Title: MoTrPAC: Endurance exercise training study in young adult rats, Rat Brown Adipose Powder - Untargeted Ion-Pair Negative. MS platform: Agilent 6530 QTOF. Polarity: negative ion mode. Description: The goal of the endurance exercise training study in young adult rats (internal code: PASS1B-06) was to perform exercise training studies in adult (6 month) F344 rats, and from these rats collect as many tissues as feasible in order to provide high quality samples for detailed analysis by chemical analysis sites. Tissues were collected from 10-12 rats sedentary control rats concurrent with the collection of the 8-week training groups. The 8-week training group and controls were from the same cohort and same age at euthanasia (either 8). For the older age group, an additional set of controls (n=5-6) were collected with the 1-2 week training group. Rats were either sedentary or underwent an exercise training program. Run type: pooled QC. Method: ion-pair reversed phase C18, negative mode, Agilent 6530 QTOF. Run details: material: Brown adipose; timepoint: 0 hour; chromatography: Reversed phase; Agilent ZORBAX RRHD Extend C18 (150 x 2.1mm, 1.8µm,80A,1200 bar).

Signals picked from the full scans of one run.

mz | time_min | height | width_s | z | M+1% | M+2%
411.242 | 14.97 | 4.9e3 | 5 | - | - | -
848.451 | 14.97 | 4.1e3 | 4 | - | - | -
485.324 | 14.97 | 3.9e3 | 5 | - | - | -
740.255 | 14.97 | 3.5e3 | 5 | - | - | -
483.273 | 14.97 | 3.3e3 | 4 | - | - | -
1038.471 | 14.97 | 2.8e3 | 4 | - | - | -
205.083 | 14.97 | 2.6e3 | 5 | - | - | -
933.428 | 14.97 | 2.5e3 | 4 | - | - | -
825.232 | 14.97 | 2.5e3 | 4 | - | - | -
1148.652 | 14.99 | 8.0e3 | 5 | 1 | 66 | 28
755.210 | 14.99 | 7.3e3 | 5 | 1 | 29 | -
526.292 | 14.99 | 7.1e3 | 6 | - | - | -
945.231 | 14.99 | 6.5e3 | 5 | - | - | -
1128.589 | 14.99 | 5.2e3 | 4 | 1 | 63 | -
1030.210 | 14.99 | 4.8e3 | 5 | 1 | 35 | -
840.189 | 14.99 | 4.7e3 | 4 | - | - | -
1091.646 | 14.99 | 3.5e3 | 5 | - | - | -
854.502 | 14.99 | 3.2e3 | 5 | - | - | -
1001.563 | 14.99 | 3.1e3 | 4 | - | - | -
925.166 | 14.99 | 3.0e3 | 5 | - | - | -
1115.186 | 14.99 | 2.8e3 | 5 | - | - | -
741.246 | 15.00 | 7.6e3 | 5 | 1 | 29 | -
687.324 | 15.00 | 6.2e3 | 5 | 1 | 39 | -
826.223 | 15.00 | 5.3e3 | 5 | - | - | -
684.350 | 15.00 | 4.8e3 | 5 | 1 | 38 | -
1114.622 | 15.00 | 4.6e3 | 4 | - | - | -
455.269 | 15.00 | 3.4e3 | 4 | - | - | -
1074.317 | 15.00 | 3.3e3 | 9 | 1 | 49 | -
911.201 | 15.00 | 2.5e3 | 6 | - | - | -
446.287 | 15.00 | 2.5e3 | 4 | - | - | -
996.178 | 15.00 | 2.3e3 | 5 | - | - | -
1019.610 | 15.02 | 1.0e4 | 5 | 1 | 56 | 17
655.422 | 15.02 | 9.7e3 | 5 | 1 | 61 | 15
543.308 | 15.02 | 7.6e3 | 5 | - | - | -
557.363 | 15.02 | 6.8e3 | 5 | 1 | 46 | -
540.334 | 15.02 | 4.9e3 | 6 | - | - | -
653.292 | 15.02 | 4.9e3 | 5 | - | - | -
1104.589 | 15.02 | 4.5e3 | 4 | 1 | 45 | -
1175.599 | 15.02 | 3.3e3 | 4 | - | - | -
213.186 | 15.02 | 2.7e3 | 5 | - | - | -
620.356 | 15.02 | 2.5e3 | 4 | - | - | -
970.351 | 15.02 | 2.3e3 | 6 | - | - | -
1090.621 | 15.03 | 8.7e3 | 4 | - | - | -
646.234 | 15.03 | 6.6e3 | 6 | 1 | 32 | -
844.517 | 15.03 | 6.0e3 | 7 | - | - | -
1080.588 | 15.03 | 5.6e3 | 4 | 1 | 54 | -
558.288 | 15.03 | 4.9e3 | 5 | 1 | 37 | -
731.211 | 15.03 | 4.5e3 | 6 | 1 | 24 | -
1097.678 | 15.03 | 4.3e3 | 4 | 1 | 43 | -
522.293 | 15.03 | 3.8e3 | 8 | - | - | -
816.190 | 15.03 | 2.6e3 | 6 | 1 | 41 | -
1165.566 | 15.03 | 2.5e3 | 4 | - | - | -
546.284 | 15.03 | 2.4e3 | 7 | - | - | -
660.349 | 15.05 | 8.5e3 | 6 | 1 | 45 | -
504.311 | 15.05 | 5.4e3 | 5 | - | - | -
271.228 | 15.05 | 5.1e3 | 6 | - | - | -
830.502 | 15.05 | 3.7e3 | 6 | 1 | 66 | -
1006.208 | 15.07 | 9.1e3 | 6 | 1 | 31 | 15
858.533 | 15.07 | 8.1e3 | 5 | 1 | 41 | 25
1091.185 | 15.07 | 5.0e3 | 7 | 1 | 37 | -
349.206 | 15.07 | 4.6e3 | 6 | - | - | -
1176.163 | 15.07 | 4.4e3 | 6 | 1 | 26 | -
943.511 | 15.07 | 3.0e3 | 5 | - | - | -
816.486 | 15.07 | 2.6e3 | 6 | - | - | -
353.222 | 15.07 | 2.2e3 | 9 | - | - | -
494.329 | 15.07 | 2.2e3 | 12 | - | - | -
251.202 | 15.08 | 6.7e3 | 5 | - | - | -
433.237 | 15.08 | 5.9e3 | 6 | 1 | 27 | -
496.264 | 15.08 | 4.9e3 | 4 | - | - | -
496.232 | 15.08 | 4.6e3 | 6 | - | - | -
671.353 | 15.08 | 2.5e3 | 7 | - | - | -
1116.636 | 15.08 | 2.5e3 | 8 | - | - | -
1050.319 | 15.10 | 8.8e3 | 6 | 1 | 52 | -
767.260 | 15.10 | 8.4e3 | 5 | 1 | 31 | -
852.238 | 15.10 | 6.8e3 | 5 | 1 | 23 | -
568.252 | 15.10 | 3.9e3 | 4 | - | - | -
937.214 | 15.10 | 3.8e3 | 5 | - | - | -
1022.193 | 15.10 | 3.2e3 | 4 | - | - | -
679.305 | 15.10 | 2.8e3 | 5 | - | - | -
975.496 | 15.10 | 2.7e3 | 4 | 1 | 60 | -
472.304 | 15.10 | 2.5e3 | 6 | - | - | -
1072.300 | 15.10 | 2.3e3 | 6 | - | - | -
526.458 | 15.10 | 2.2e3 | 4 | - | - | -
307.195 | 15.12 | 1.1e4 | 5 | - | - | -
567.289 | 15.12 | 3.6e3 | 5 | - | - | -
611.272 | 15.12 | 3.2e3 | 6 | - | - | -
716.312 | 15.12 | 2.2e3 | 5 | - | - | -
647.320 | 15.13 | 6.6e3 | 7 | - | - | -
628.361 | 15.13 | 6.2e3 | 5 | 1 | 37 | -
636.352 | 15.13 | 4.2e3 | 5 | - | - | -
680.364 | 15.13 | 3.6e3 | 5 | 1 | 35 | -
569.321 | 15.13 | 3.2e3 | 7 | - | - | -
537.257 | 15.13 | 3.1e3 | 4 | - | - | -
1076.650 | 15.13 | 2.6e3 | 4 | 1 | 65 | -
897.230 | 15.15 | 1.1e4 | 6 | 1 | 28 | -
982.208 | 15.15 | 7.5e3 | 6 | - | - | -
573.423 | 15.15 | 7.0e3 | 5 | 1 | 34 | -
1067.184 | 15.15 | 5.6e3 | 6 | 1 | 33 | -
1152.162 | 15.15 | 5.0e3 | 5 | 1 | 35 | -
639.326 | 15.15 | 4.6e3 | 6 | - | - | -
834.530 | 15.15 | 4.4e3 | 6 | 1 | 53 | -
1052.651 | 15.15 | 4.1e3 | 4 | 1 | 56 | -
1137.629 | 15.15 | 2.9e3 | 4 | 1 | 66 | -
570.318 | 15.15 | 2.8e3 | 9 | - | - | -
607.261 | 15.17 | 6.0e3 | 5 | 1 | 33 | -
457.400 | 15.17 | 2.4e3 | 5 | - | - | -
629.244 | 15.17 | 2.3e3 | 5 | - | - | -
381.232 | 15.18 | 1.0e4 | 5 | - | - | -
571.854 | 15.18 | 8.9e3 | 13 | - | - | -
594.267 | 15.18 | 6.8e3 | 5 | 1 | 30 | -
741.808 | 15.18 | 6.6e3 | 11 | - | - | -
572.303 | 15.18 | 6.4e3 | 5 | 1 | 30 | -
473.231 | 15.18 | 5.0e3 | 5 | 1 | 25 | -
911.762 | 15.18 | 4.3e3 | 11 | - | - | -
764.087 | 15.18 | 4.2e3 | 11 | 1 | 41 | -
679.250 | 15.18 | 4.0e3 | 5 | 1 | 25 | -
996.741 | 15.18 | 3.7e3 | 10 | - | - | -
1081.717 | 15.18 | 3.7e3 | 9 | - | - | -
764.223 | 15.18 | 2.9e3 | 4 | - | - | -
656.365 | 15.18 | 2.6e3 | 5 | 1 | 67 | -
574.334 | 15.18 | 2.4e3 | 5 | - | - | -
558.208 | 15.18 | 2.4e3 | 5 | - | - | -
1166.694 | 15.18 | 2.3e3 | 11 | - | - | -
849.201 | 15.18 | 2.2e3 | 4 | - | - | -
486.876 | 15.20 | 7.9e3 | 13 | - | - | -
656.831 | 15.20 | 7.3e3 | 13 | - | - | -
509.155 | 15.20 | 7.0e3 | 11 | 1 | 29 | -
594.132 | 15.20 | 6.5e3 | 11 | 1 | 28 | -
401.899 | 15.20 | 6.4e3 | 13 | - | - | -
679.110 | 15.20 | 5.7e3 | 11 | 1 | 24 | -
826.787 | 15.20 | 5.5e3 | 11 | - | - | -
297.243 | 15.20 | 4.8e3 | 6 | - | - | -
231.943 | 15.20 | 4.2e3 | 13 | - | - | -
849.065 | 15.20 | 2.9e3 | 11 | - | - | -
593.363 | 15.20 | 2.7e3 | 8 | - | - | -
934.041 | 15.20 | 2.5e3 | 11 | - | - | -
1019.020 | 15.20 | 2.3e3 | 10 | - | - | -
438.268 | 15.22 | 6.6e3 | 4 | 1 | 25 | -
801.529 | 15.22 | 2.5e3 | 4 | - | - | -
593.307 | 15.22 | 2.5e3 | 6 | - | - | -
604.362 | 15.23 | 9.2e3 | 5 | 1 | 44 | -
801.233 | 15.23 | 8.8e3 | 5 | 1 | 31 | 9
425.258 | 15.23 | 7.8e3 | 5 | 1 | 32 | -
458.349 | 15.23 | 7.0e3 | 5 | 1 | 21 | -
502.293 | 15.23 | 6.1e3 | 5 | 1 | 24 | -
886.212 | 15.23 | 5.9e3 | 5 | 1 | 42 | -
549.320 | 15.23 | 5.6e3 | 7 | 1 | 36 | -
461.322 | 15.23 | 4.9e3 | 6 | 1 | 46 | -
971.188 | 15.23 | 4.8e3 | 5 | 1 | 31 | -
543.326 | 15.23 | 4.3e3 | 5 | - | - | -
316.921 | 15.23 | 4.1e3 | 12 | - | - | -
923.653 | 15.23 | 4.1e3 | 4 | - | - | -
161.093 | 15.23 | 3.8e3 | 5 | - | - | -
1056.166 | 15.23 | 3.6e3 | 4 | - | - | -
367.231 | 15.23 | 3.4e3 | 13 | - | - | -
386.195 | 15.23 | 3.3e3 | 5 | - | - | -
1141.143 | 15.23 | 3.3e3 | 5 | - | - | -
719.275 | 15.23 | 3.3e3 | 4 | - | - | -
383.223 | 15.23 | 2.9e3 | 4 | - | - | -
713.354 | 15.23 | 2.9e3 | 7 | - | - | -
461.363 | 15.23 | 2.3e3 | 5 | - | - | -
804.252 | 15.23 | 2.3e3 | 4 | - | - | -
239.201 | 15.23 | 2.2e3 | 11 | - | - | -
862.267 | 15.23 | 2.2e3 | 4 | - | - | -
668.313 | 15.25 | 9.1e3 | 5 | 1 | 41 | -
563.271 | 15.25 | 8.7e3 | 5 | 1 | 39 | -
753.292 | 15.25 | 7.5e3 | 5 | 1 | 24 | -
687.383 | 15.25 | 6.9e3 | 5 | 1 | 39 | -
838.269 | 15.25 | 6.0e3 | 4 | - | - | -
648.249 | 15.25 | 5.5e3 | 5 | - | - | -
460.283 | 15.25 | 4.5e3 | 5 | - | - | -
469.284 | 15.25 | 4.1e3 | 5 | - | - | -
923.246 | 15.25 | 4.0e3 | 4 | - | - | -
382.255 | 15.25 | 4.0e3 | 6 | - | - | -
733.226 | 15.25 | 3.7e3 | 5 | - | - | -
673.367 | 15.25 | 3.2e3 | 5 | 1 | 36 | -
692.315 | 15.25 | 3.0e3 | 6 | 1 | 45 | -
398.328 | 15.25 | 2.8e3 | 5 | - | - | -
684.409 | 15.25 | 2.8e3 | 5 | 1 | 39 | -
1008.223 | 15.25 | 2.8e3 | 4 | - | - | -
141.017 | 15.25 | 2.7e3 | 15 | - | - | -
205.083 | 15.25 | 2.7e3 | 6 | - | - | -
399.324 | 15.25 | 2.6e3 | 10 | - | - | -
665.339 | 15.25 | 2.1e3 | 4 | - | - | -
585.303 | 15.27 | 7.5e3 | 4 | - | - | -
924.370 | 15.27 | 7.4e3 | 5 | 1 | 55 | 21
792.186 | 15.27 | 3.7e3 | 4 | - | - | -
586.314 | 15.27 | 3.2e3 | 6 | - | - | -
513.311 | 15.27 | 2.8e3 | 5 | 1 | 52 | -
1126.608 | 15.27 | 2.6e3 | 5 | 1 | 41 | -
482.335 | 15.27 | 2.3e3 | 5 | - | - | -
526.457 | 15.27 | 2.3e3 | 6 | - | - | -
622.233 | 15.28 | 7.5e3 | 5 | 1 | 23 | -
534.282 | 15.28 | 6.7e3 | 5 | 1 | 26 | -
1078.668 | 15.28 | 5.8e3 | 5 | - | - | -
1019.650 | 15.28 | 5.6e3 | 5 | 1 | 65 | -
1117.564 | 15.28 | 4.5e3 | 5 | 1 | 57 | -
707.210 | 15.28 | 4.5e3 | 4 | - | - | -
973.626 | 15.28 | 4.3e3 | 4 | 1 | 54 | -
515.276 | 15.28 | 2.8e3 | 4 | - | - | -
1041.630 | 15.28 | 2.4e3 | 6 | 1 | 55 | -
814.259 | 15.28 | 2.2e3 | 13 | - | - | -
877.166 | 15.28 | 2.2e3 | 5 | - | - | -
1163.644 | 15.28 | 2.2e3 | 4 | - | - | -
299.200 | 15.28 | 2.1e3 | 4 | - | - | -
727.413 | 15.28 | 2.1e3 | 7 | 1 | 56 | -
1032.587 | 15.30 | 9.3e3 | 5 | 1 | 59 | 23
362.195 | 15.30 | 6.9e3 | 5 | 1 | 19 | -
359.220 | 15.30 | 6.2e3 | 6 | - | - | -
820.517 | 15.30 | 4.3e3 | 8 | 1 | 54 | -
143.992 | 15.30 | 3.8e3 | 14 | - | - | -
360.226 | 15.30 | 2.6e3 | 4 | - | - | -
528.474 | 15.32 | 4.7e3 | 11 | 1 | 31 | -
1134.656 | 15.32 | 4.7e3 | 6 | 1 | 68 | 21
806.501 | 15.32 | 4.3e3 | 8 | - | - | -
807.506 | 15.32 | 3.8e3 | 7 | 1 | 40 | -
530.303 | 15.32 | 3.7e3 | 6 | 1 | 25 | 36
1131.676 | 15.32 | 3.2e3 | 5 | 1 | 47 | -
718.354 | 15.32 | 2.3e3 | 7 | - | - | -
353.218 | 15.32 | 2.3e3 | 10 | - | - | -
309.205 | 15.33 | 1.0e4 | 6 | 1 | 27 | -
540.331 | 15.33 | 7.1e3 | 6 | 1 | 30 | -
455.410 | 15.33 | 4.3e3 | 4 | - | - | -
724.302 | 15.33 | 3.5e3 | 7 | 1 | 44 | -
721.327 | 15.33 | 3.2e3 | 8 | - | - | -
904.567 | 15.33 | 2.9e3 | 5 | 1 | 68 | 47
502.374 | 15.33 | 2.7e3 | 6 | 1 | 29 | -
804.537 | 15.33 | 2.5e3 | 4 | - | - | -
982.671 | 15.33 | 2.3e3 | 5 | 1 | 55 | -
394.182 | 15.33 | 2.1e3 | 5 | - | - | -
1045.666 | 15.35 | 9.6e3 | 5 | 1 | 62 | 23
472.233 | 15.35 | 9.1e3 | 7 | 1 | 25 | -
950.387 | 15.35 | 7.6e3 | 6 | 1 | 43 | 17
1067.648 | 15.35 | 3.7e3 | 5 | 1 | 75 | -
569.344 | 15.35 | 3.0e3 | 8 | - | - | -
390.312 | 15.35 | 2.4e3 | 46 | - | - | -
982.208 | 15.37 | 1.0e4 | 10 | 1 | 29 | 12
572.317 | 15.37 | 9.8e3 | 7 | 1 | 34 | 13
413.291 | 15.37 | 8.0e3 | 5 | 1 | 26 | -
351.221 | 15.37 | 6.1e3 | 5 | - | - | -
1067.186 | 15.37 | 5.6e3 | 10 | 1 | 45 | 16
484.365 | 15.37 | 5.0e3 | 6 | - | - | -
381.248 | 15.37 | 4.2e3 | 11 | - | - | -
1152.164 | 15.37 | 3.4e3 | 12 | 1 | 35 | -
487.340 | 15.37 | 3.3e3 | 6 | - | - | -
1152.627 | 15.37 | 3.2e3 | 5 | - | - | -
742.272 | 15.37 | 3.2e3 | 6 | - | - | -
1026.319 | 15.37 | 2.7e3 | 6 | 1 | 47 | -
1094.647 | 15.37 | 2.7e3 | 4 | - | - | -
704.301 | 15.37 | 2.7e3 | 7 | - | - | -
827.251 | 15.37 | 2.5e3 | 5 | - | - | -
684.299 | 15.38 | 5.5e3 | 5 | - | - | -
1058.603 | 15.40 | 8.4e3 | 6 | 1 | 54 | 21
1143.582 | 15.40 | 5.7e3 | 5 | 1 | 41 | 17
966.638 | 15.40 | 3.5e3 | 4 | 1 | 55 | -
818.204 | 15.42 | 1.1e4 | 7 | 1 | 27 | -
1078.669 | 15.42 | 1.0e4 | 6 | 1 | 55 | 22
957.595 | 15.42 | 9.9e3 | 4 | 1 | 45 | -
903.181 | 15.42 | 7.7e3 | 6 | 1 | 26 | -
1084.618 | 15.42 | 7.3e3 | 5 | 1 | 61 | 19
979.576 | 15.42 | 5.4e3 | 4 | 1 | 43 | -
988.160 | 15.42 | 4.7e3 | 7 | 1 | 34 | -
1163.647 | 15.42 | 4.5e3 | 7 | 1 | 53 | 24
363.221 | 15.42 | 3.9e3 | 5 | - | - | -
1052.336 | 15.42 | 3.8e3 | 9 | - | - | -
1073.137 | 15.42 | 3.6e3 | 8 | - | - | -
481.307 | 15.42 | 3.2e3 | 5 | - | - | -
1064.554 | 15.42 | 3.2e3 | 4 | 1 | 54 | -
1104.684 | 15.43 | 8.6e3 | 4 | 1 | 55 | 19
662.366 | 15.43 | 6.2e3 | 6 | 1 | 42 | 18
665.340 | 15.43 | 6.0e3 | 7 | 1 | 38 | -
1169.596 | 15.43 | 4.4e3 | 5 | 1 | 50 | 24
1189.661 | 15.43 | 3.8e3 | 5 | 1 | 77 | -
613.287 | 15.43 | 2.8e3 | 6 | 1 | 32 | -
437.290 | 15.43 | 2.7e3 | 7 | - | - | -
506.325 | 15.43 | 2.3e3 | 5 | - | - | -
609.355 | 15.43 | 2.2e3 | 7 | - | - | -
1158.115 | 15.43 | 2.1e3 | 7 | - | - | -
774.566 | 15.45 | 8.2e3 | 4 | 1 | 52 | -
1008.224 | 15.45 | 7.6e3 | 6 | 1 | 41 | 12
729.389 | 15.45 | 5.7e3 | 6 | 1 | 46 | -
435.253 | 15.45 | 4.9e3 | 6 | - | - | -
633.352 | 15.45 | 4.8e3 | 5 | 1 | 38 | -
748.550 | 15.45 | 4.5e3 | 5 | 1 | 37 | -
498.249 | 15.45 | 3.5e3 | 6 | - | - | -
529.427 | 15.45 | 2.9e3 | 6 | - | - | -
630.377 | 15.45 | 2.2e3 | 5 | - | - | -
417.224 | 15.45 | 2.1e3 | 5 | - | - | -
395.249 | 15.47 | 7.0e3 | 4 | 1 | 30 | -
1093.202 | 15.47 | 5.5e3 | 6 | 1 | 38 | -
507.442 | 15.47 | 5.0e3 | 4 | - | - | -
1178.180 | 15.47 | 3.6e3 | 6 | 1 | 32 | -
457.402 | 15.47 | 2.9e3 | 4 | - | - | -
420.198 | 15.47 | 2.7e3 | 6 | - | - | -
848.581 | 15.48 | 4.5e3 | 4 | 1 | 64 | -
826.788 | 15.48 | 4.5e3 | 5 | - | - | -
911.765 | 15.48 | 3.6e3 | 5 | - | - | -
996.741 | 15.48 | 3.2e3 | 5 | - | - | -
821.435 | 15.48 | 3.2e3 | 5 | 1 | 49 | -
823.572 | 15.48 | 2.6e3 | 8 | - | - | -
509.147 | 15.48 | 2.2e3 | 5 | - | - | -
413.291 | 15.50 | 6.5e3 | 6 | - | - | -
511.304 | 15.50 | 4.2e3 | 5 | 1 | 36 | -
655.473 | 15.50 | 3.4e3 | 5 | - | - | -
1194.163 | 15.52 | 7.2e3 | 8 | 1 | 40 | -
1094.651 | 15.52 | 6.8e3 | 5 | 1 | 68 | 23
1120.668 | 15.52 | 5.5e3 | 5 | 1 | 67 | 25
439.275 | 15.52 | 5.3e3 | 5 | 1 | 26 | -
1025.211 | 15.52 | 4.9e3 | 7 | - | - | -
1179.628 | 15.52 | 3.8e3 | 5 | 1 | 47 | 21
949.540 | 15.52 | 2.3e3 | 4 | - | - | -
444.309 | 15.52 | 2.3e3 | 4 | - | - | -
766.303 | 15.53 | 4.8e3 | 5 | 1 | 33 | 16
763.325 | 15.53 | 3.0e3 | 6 | 1 | 47 | -
241.217 | 15.55 | 9.1e3 | 5 | - | - | -
1058.591 | 15.55 | 4.9e3 | 4 | - | - | -
483.299 | 15.55 | 4.4e3 | 5 | - | - | -
518.286 | 15.55 | 3.3e3 | 5 | - | - | -
499.278 | 15.55 | 2.1e3 | 5 | - | - | -
640.350 | 15.55 | 2.1e3 | 7 | - | - | -
521.262 | 15.57 | 1.0e4 | 6 | 1 | 32 | -
1109.185 | 15.57 | 9.8e3 | 7 | 1 | 32 | -
691.216 | 15.57 | 4.5e3 | 6 | 1 | 31 | -
925.540 | 15.57 | 4.2e3 | 3 | - | - | -
776.193 | 15.57 | 4.0e3 | 6 | 1 | 28 | -
743.446 | 15.57 | 3.9e3 | 8 | 1 | 53 | -
527.326 | 15.57 | 2.8e3 | 7 | - | - | -
538.351 | 15.58 | 8.2e3 | 7 | 1 | 34 | 11
606.238 | 15.58 | 6.1e3 | 6 | 1 | 22 | -
782.569 | 15.58 | 3.3e3 | 5 | 1 | 63 | -
861.170 | 15.58 | 2.8e3 | 6 | - | - | -
711.282 | 15.58 | 2.7e3 | 7 | - | - | -
946.148 | 15.58 | 2.6e3 | 5 | - | - | -
824.586 | 15.58 | 2.4e3 | 6 | 1 | 74 | -
626.303 | 15.58 | 2.2e3 | 3 | - | - | -
470.213 | 15.60 | 7.1e3 | 5 | 1 | 25 | -
737.487 | 15.60 | 5.4e3 | 5 | 1 | 41 | -
485.145 | 15.60 | 4.4e3 | 5 | - | - | -
467.240 | 15.60 | 4.0e3 | 5 | - | - | -
798.565 | 15.60 | 3.5e3 | 5 | - | - | -
504.310 | 15.60 | 2.9e3 | 6 | - | - | -
796.259 | 15.60 | 2.8e3 | 7 | - | - | -
487.141 | 15.60 | 2.4e3 | 4 | - | - | -
714.433 | 15.60 | 2.4e3 | 5 | 1 | 69 | -
708.397 | 15.60 | 2.4e3 | 9 | 1 | 56 | -
482.169 | 15.60 | 2.3e3 | 6 | - | - | -
609.352 | 15.62 | 7.4e3 | 6 | 1 | 33 | -
466.294 | 15.62 | 6.0e3 | 5 | 1 | 32 | 22
594.342 | 15.62 | 3.9e3 | 5 | - | - | -
358.296 | 15.62 | 2.9e3 | 4 | - | - | -
606.376 | 15.62 | 2.4e3 | 7 | - | - | -
812.585 | 15.62 | 2.1e3 | 4 | - | - | -
631.259 | 15.63 | 7.0e3 | 5 | - | - | -
716.238 | 15.63 | 6.8e3 | 5 | - | - | -
475.245 | 15.63 | 4.7e3 | 5 | - | - | -
801.214 | 15.63 | 4.5e3 | 6 | - | - | -
886.193 | 15.63 | 3.3e3 | 5 | - | - | -
520.313 | 15.63 | 2.8e3 | 6 | - | - | -
971.170 | 15.63 | 2.6e3 | 6 | - | - | -
1056.146 | 15.63 | 2.4e3 | 5 | 1 | 92 | -
546.286 | 15.63 | 2.2e3 | 12 | - | - | -
656.314 | 15.65 | 6.5e3 | 6 | 1 | 36 | -
605.455 | 15.65 | 6.2e3 | 4 | 1 | 35 | -
741.292 | 15.65 | 4.4e3 | 6 | 1 | 41 | -
911.247 | 15.65 | 4.0e3 | 7 | 1 | 47 | -
402.298 | 15.65 | 3.1e3 | 139 | 1 | 32 | -
996.224 | 15.65 | 3.1e3 | 6 | 1 | 46 | -
1081.202 | 15.65 | 2.7e3 | 8 | 1 | 41 | -
547.277 | 15.67 | 7.7e3 | 6 | 1 | 24 | -
632.256 | 15.67 | 6.9e3 | 6 | - | - | -
826.269 | 15.67 | 6.2e3 | 7 | 1 | 35 | -
788.582 | 15.67 | 6.2e3 | 4 | 1 | 60 | 28
717.233 | 15.67 | 5.7e3 | 6 | 1 | 32 | -
802.210 | 15.67 | 5.1e3 | 6 | 1 | 24 | -
887.188 | 15.67 | 3.8e3 | 6 | 1 | 35 | -
458.170 | 15.67 | 2.2e3 | 8 | - | - | -
1166.179 | 15.67 | 2.2e3 | 7 | 1 | 44 | -
800.574 | 15.67 | 2.2e3 | 7 | - | - | -
651.079 | 15.67 | 2.1e3 | 24 | - | - | -
443.240 | 15.68 | 1.0e4 | 6 | 1 | 27 | -
663.457 | 15.68 | 1.0e4 | 4 | 1 | 43 | 9
461.143 | 15.68 | 8.4e3 | 6 | 1 | 25 | 50
666.432 | 15.68 | 8.3e3 | 5 | 1 | 40 | 11
449.188 | 15.68 | 7.5e3 | 6 | - | - | -
883.675 | 15.68 | 6.2e3 | 4 | 1 | 68 | 18
680.296 | 15.68 | 4.6e3 | 6 | - | - | -
774.564 | 15.68 | 3.4e3 | 6 | 1 | 55 | -
531.191 | 15.68 | 3.2e3 | 5 | - | - | -
850.251 | 15.68 | 2.8e3 | 5 | - | - | -
972.167 | 15.68 | 2.6e3 | 8 | 1 | 35 | -
765.273 | 15.68 | 2.6e3 | 5 | 1 | 48 | -
528.217 | 15.68 | 2.4e3 | 5 | - | - | -
384.237 | 15.68 | 2.1e3 | 5 | - | - | -
231.944 | 15.70 | 4.8e3 | 24 | - | - | -
609.526 | 15.70 | 4.6e3 | 7 | 1 | 41 | -
566.102 | 15.70 | 2.7e3 | 25 | - | - | -
736.056 | 15.70 | 2.5e3 | 22 | - | - | -
580.117 | 15.70 | 2.2e3 | 24 | - | - | -
911.765 | 15.72 | 1.1e4 | 21 | - | - | -
1081.719 | 15.72 | 8.6e3 | 21 | - | - | -
